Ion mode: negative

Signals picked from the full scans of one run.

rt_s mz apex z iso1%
10 137.009 4.9e1 - -
26 137.007 4.3e1 - -
37 137.009 4.2e1 - -
42 389.886 6.1e1 - -
43 502.916 4.1e2 - -
43 615.900 1.6e2 - -
43 516.897 1.5e2 1 46
43 731.875 1.2e2 - -
43 631.870 6.6e1 - -
43 746.853 5.2e1 - -
43 272.955 9.5e2 1 30
43 500.916 5.9e2 - -
43 501.920 3.7e2 - -
43 386.939 3.3e2 - -
43 274.958 3.3e2 - -
43 616.897 2.5e2 1 62
43 388.941 1.9e2 - -
43 288.936 1.6e2 1 27
43 387.939 1.6e2 - -
43 730.878 1.5e2 - -
43 728.878 1.4e2 - -
43 504.913 1.3e2 - -
43 729.880 1.2e2 - -
43 732.871 1.0e2 - -
43 630.872 8.8e1 - -
43 843.865 6.1e1 - -
43 404.916 5.8e1 - -
43 747.844 5.1e1 - -
43 276.951 4.5e1 - -
43 959.830 4.5e1 - -
44 114.987 3.4e2 - -
44 426.920 7.8e1 - -
44 744.858 7.1e1 - -
44 116.985 6.8e1 - -
44 115.989 6.5e1 - -
44 403.916 5.1e1 - -
44 174.957 8.5e1 - -
46 242.938 8.8e2 1 18
46 158.975 8.7e2 - -
46 410.862 5.5e2 - -
46 412.860 2.3e2 - -
46 328.902 2.3e2 - -
46 159.979 1.8e2 - -
46 160.977 1.5e2 - -
46 326.900 7.3e2 - -
46 145.930 9.8e1 - -
47 296.880 1.4e3 - -
47 548.763 9.8e2 - -
47 464.803 9.2e2 - -
47 716.685 7.7e2 - -
47 632.725 7.3e2 - -
47 800.648 6.5e2 - -
47 884.608 5.5e2 - -
47 802.648 5.0e2 - -
47 212.921 4.9e2 - -
47 634.724 4.7e2 - -
47 550.767 4.7e2 - -
47 968.569 4.0e2 - -
47 466.802 3.7e2 - -
47 382.842 3.5e2 - -
47 298.881 3.5e2 - -
47 112.986 1.2e2 - -
47 552.759 8.6e1 - -
47 297.888 7.5e1 - -
47 380.843 8.0e2 - -
47 130.958 2.4e2 - -
48 128.957 2.6e3 - -
48 806.603 9.3e2 - -
48 722.645 6.3e2 - -
48 554.721 5.5e2 - -
48 898.527 3.8e2 - -
48 556.719 2.9e2 - -
48 302.838 8.1e2 - -
48 812.569 5.2e2 - -
48 562.683 3.1e2 - -
48 1048.453 6.2e1 - -
49 592.688 1.5e2 - -
49 852.541 9.9e1 - -
49 104.034 5.4e2 - -
49 173.103 4.1e2 - -
49 131.083 1.0e2 - -
50 145.059 1.2e3 - -
50 131.046 6.6e2 - -
50 132.028 1.4e3 - -
50 333.060 2.3e2 - -
50 678.649 2.0e2 - -
50 814.586 1.5e2 - -
50 680.643 1.0e2 - -
50 128.037 7.0e1 - -
51 245.043 4.4e2 - -
51 504.763 3.3e2 - -
51 640.697 3.1e2 - -
51 776.623 2.4e2 - -
51 208.058 2.4e2 - -
51 642.695 1.1e2 - -
51 738.670 1.1e2 - -
51 214.891 6.5e1 - -
51 874.613 6.2e1 - -
51 740.665 6.1e1 - -
51 162.938 1.2e3 - -
51 197.918 2.9e2 - -
51 368.830 2.8e2 - -
51 469.783 2.1e2 - -
51 350.823 1.4e2 - -
51 194.943 1.3e2 - -
51 434.809 1.2e2 - -
51 570.737 1.2e2 - -
51 506.750 8.8e1 - -
51 333.854 8.1e1 - -
51 259.025 7.7e1 - -
51 165.041 6.5e1 - -
51 607.718 6.3e1 - -
51 575.705 4.9e1 - -
52 466.812 8.2e1 - -
52 471.785 4.5e1 - -
52 466.807 8.2e1 - -
52 330.878 7.1e1 - -
53 353.090 2.6e2 - -
53 603.001 9.9e1 - -
53 175.047 6.1e1 - -
53 352.093 5.1e1 - -
53 107.994 4.8e1 - -
54 261.072 1.7e2 - -
54 259.021 8.2e1 - -
54 565.046 4.1e2 1 18
54 299.029 7.4e1 - -
54 700.984 6.0e1 - -
54 135.029 5.1e1 - -
55 318.738 1.8e2 - -
55 126.906 9.1e1 - -
55 316.740 3.6e2 - -
56 575.011 3.0e2 - -
56 606.074 1.5e2 - -
56 535.041 5.8e1 - -
56 439.078 1.7e3 - -
56 378.035 1.4e3 - -
56 511.962 6.8e2 - -
56 476.990 3.3e2 - -
56 440.088 2.4e2 - -
56 819.134 1.7e2 - -
56 194.932 1.7e2 - -
56 1196.206 1.3e2 - -
56 892.015 1.1e2 - -
57 718.147 2.7e3 1 28
57 791.034 1.9e3 1 28
57 880.203 1.6e3 1 33
57 424.024 8.0e2 - -
57 341.106 8.0e2 - -
57 601.132 7.6e2 1 21
57 799.068 7.6e2 - -
57 423.032 7.2e2 - -
57 753.081 6.0e2 - -
57 566.156 4.8e2 1 26
57 474.007 3.3e2 - -
57 854.079 3.2e2 1 33
57 927.203 1.5e2 - -
57 1039.145 1.5e2 1 49
57 845.057 1.3e2 - -
57 883.012 1.1e2 - -
57 539.135 1.1e2 - -
57 501.983 1.1e2 - -
57 179.055 1.0e2 - -
57 928.190 9.9e1 - -
57 683.224 9.4e1 - -
57 851.048 8.7e1 - -
57 723.125 7.8e1 - -
57 438.034 7.1e1 - -
57 841.020 6.9e1 - -
57 437.054 6.1e1 - -
57 885.015 5.4e1 - -
57 702.103 4.1e1 - -
57 837.026 9.7e2 1 29
57 436.042 3.6e2 - -
57 175.025 1.8e2 - -
57 540.057 1.6e2 - -
57 209.067 1.2e2 - -
57 1206.045 1.2e2 - -
57 643.174 1.1e2 - -
57 1252.025 1.1e2 - -
57 795.034 9.9e1 - -
57 337.078 8.4e1 - -
57 323.027 6.9e1 - -
57 1085.150 5.9e1 - -
58 557.952 2.3e2 1 18
58 503.161 2.0e2 - -
58 926.963 1.7e2 1 25
58 972.962 9.8e1 - -
58 760.066 7.0e1 - -
58 513.962 1.7e2 - -
58 710.928 5.9e1 - -
58 491.990 4.4e1 - -
59 133.013 1.8e2 - -
59 115.003 1.3e2 - -
59 647.890 1.9e2 - -
59 649.883 6.9e1 - -
60 368.816 4.7e1 - -
60 783.816 6.8e1 - -
61 566.049 6.7e1 - -
61 247.845 4.3e1 - -
64 792.042 4.1e1 - -
70 503.158 1.4e2 1 24
70 503.163 1.3e2 1 25
70 601.138 8.8e1 - -
71 341.104 4.3e1 - -
71 306.077 1.9e2 1 16
72 359.995 5.0e1 - -
72 272.091 4.5e1 - -
75 344.033 6.9e1 - -
77 565.051 6.2e1 - -
78 557.949 9.0e1 - -
79 424.023 8.7e2 1 14
79 423.031 8.4e2 - -
79 358.027 1.7e2 - -
79 643.169 8.0e1 - -
81 337.077 1.2e2 - -
81 272.087 4.4e1 - -
83 272.091 8.4e1 - -
84 376.036 6.2e1 - -
86 288.068 6.1e1 - -
87 358.988 2.1e2 - -
87 288.065 6.9e1 - -
87 210.090 6.2e1 - -
87 338.067 5.8e1 - -
88 359.997 1.5e2 - -
88 272.089 1.9e2 - -
88 667.081 9.9e1 1 35
88 143.046 7.3e1 - -
89 306.074 6.7e2 - -
89 344.032 1.7e2 1 17
89 666.070 1.5e2 - -
89 254.077 1.1e2 - -
89 210.087 7.2e1 - -
89 128.034 7.1e1 - -
89 308.076 5.7e1 - -
89 330.038 3.9e1 - -
89 315.000 3.8e1 - -
89 668.066 3.8e1 - -
93 540.053 2.8e2 1 19
93 611.142 5.9e1 - -
98 436.040 3.5e2 1 18
99 137.009 3.9e1 - -
101 611.139 8.6e1 - -
110 330.121 8.6e1 - -
110 312.108 3.9e1 - -
111 357.973 4.1e1 - -
112 352.011 4.2e1 - -
113 611.139 2.2e3 1 27
113 635.110 4.5e1 - -
114 665.063 2.3e2 1 34
114 664.057 2.2e2 - -
114 649.099 1.2e2 - -
114 344.039 8.5e1 - -
114 306.079 6.1e1 - -
114 762.022 4.3e1 - -
114 513.147 1.8e2 - -
115 326.108 3.9e1 - -
117 340.101 4.0e1 - -
118 515.164 1.6e2 - -
118 645.186 1.5e2 1 26
119 763.213 1.0e2 - -
120 450.056 2.7e2 1 20
121 647.205 2.0e2 1 23
123 685.181 1.4e2 - -
124 130.088 4.6e1 - -
126 645.185 1.2e2 - -
131 340.129 8.5e1 - -
139 536.114 3.1e2 1 26
139 147.066 3.9e1 - -
140 508.100 4.1e1 - -
144 464.070 1.1e3 1 17
144 481.062 1.3e2 - -
145 224.055 2.8e2 1 14
145 208.062 5.0e1 - -
148 303.073 1.7e2 - -
154 164.071 7.1e1 - -
154 338.090 8.0e1 - -
155 406.022 2.1e3 - -
155 463.049 3.9e2 - -
155 479.045 3.0e2 1 26
155 477.027 2.4e2 - -
155 465.047 5.4e1 - -
155 493.026 4.2e1 - -
155 410.025 4.1e1 - -
155 461.033 3.8e1 - -
155 408.028 4.2e2 - -
155 407.036 4.2e2 - -
155 422.026 2.9e2 - -
159 167.034 4.1e1 - -
160 315.071 1.1e2 - -
160 392.002 4.8e1 - -
161 374.058 5.3e2 - -
161 322.094 1.1e2 - -
161 376.059 7.6e1 - -
163 218.107 4.6e1 - -
164 727.199 4.4e1 - -
164 137.010 5.1e1 - -
166 138.055 5.5e1 - -
168 161.082 4.2e1 - -
171 577.002 2.3e2 - -
171 579.003 5.2e1 - -
171 549.018 4.5e1 - -
172 480.085 1.4e3 1 16
172 197.046 8.4e1 - -
172 578.015 7.2e1 - -
172 359.098 4.5e1 - -
174 446.077 8.6e1 - -
178 727.196 2.7e2 1 30
181 116.930 4.1e1 - -
188 420.042 1.4e3 - -
188 436.043 4.5e2 1 15
188 421.053 2.4e2 - -
188 422.045 2.3e2 - -
188 518.966 6.4e1 - -
188 508.100 3.7e2 - -
189 510.096 5.9e1 - -
189 324.142 1.3e2 - -
190 700.183 4.8e1 - -
190 323.134 5.8e2 - -
192 624.047 1.1e2 - -
192 429.986 9.9e1 - -
192 625.051 7.8e1 - -
192 287.070 5.1e1 - -
193 500.060 1.0e2 - -
193 153.018 8.8e1 - -
193 161.081 1.2e2 - -
193 203.083 7.1e1 - -
197 388.075 4.8e1 - -
198 551.179 1.6e2 1 32
199 654.160 6.3e1 - -
200 137.007 4.3e1 - -
201 591.024 4.3e2 - -
201 593.027 8.2e1 - -
202 1042.132 8.7e1 - -
202 642.987 6.9e1 - -
202 985.215 4.8e3 1 36
202 492.623 2.5e3 - -
202 1038.129 6.4e2 1 44
202 496.112 3.8e2 - -
202 1531.246 3.3e2 1 149
202 1478.328 2.4e2 - -
202 1007.200 1.9e2 1 38
202 1480.339 1.6e2 1 45
202 1023.174 1.1e2 1 43
202 1030.274 9.5e1 - -
202 1067.167 8.0e1 - -
203 494.090 5.2e3 1 14
203 428.103 1.3e3 1 20
203 572.062 1.1e3 1 20
203 492.433 9.3e2 - -
203 491.249 2.0e2 - -
203 1065.177 1.6e2 - -
203 1137.111 7.0e1 - -
203 906.263 4.6e1 - -
203 1433.289 1.2e2 - -
203 972.153 6.6e1 - -
204 940.165 1.4e3 1 41
204 860.210 2.7e2 - -
204 1486.194 1.4e2 1 139
204 962.154 1.2e2 - -
204 290.985 1.0e2 - -
204 862.213 8.1e1 - -
204 259.015 7.5e1 - -
204 248.848 6.3e1 - -
204 978.125 5.5e1 - -
204 997.087 4.4e1 - -
204 448.052 2.3e3 - -
204 993.080 3.1e2 1 42
204 450.052 3.0e2 - -
204 388.073 2.3e2 - -
204 895.114 1.9e2 - -
204 527.015 1.2e2 - -
204 447.555 9.2e1 - -
204 964.129 8.7e1 - -
204 927.113 5.5e1 - -
204 545.023 5.4e1 - -
204 480.049 5.1e1 - -
205 815.156 1.8e2 1 52
205 948.029 1.7e2 - -
205 463.051 1.0e2 - -
205 919.084 5.7e1 - -
205 950.017 5.4e1 - -
205 445.037 5.2e1 - -
205 933.073 4.4e1 - -
205 451.054 2.4e2 - -
205 452.048 4.3e1 - -
207 223.061 2.4e2 - -
207 537.199 5.8e1 - -
211 388.073 6.1e2 1 17
213 446.114 2.3e2 - -
213 624.148 1.1e2 - -
214 755.208 1.3e2 1 40
214 455.100 4.4e1 - -
221 521.202 7.4e1 - -
221 247.063 5.0e1 - -
222 508.097 5.1e2 - -
222 455.097 4.8e1 - -
223 351.122 6.6e1 - -
224 137.009 4.4e1 - -
224 1134.322 5.0e1 - -
225 739.206 2.6e3 1 34
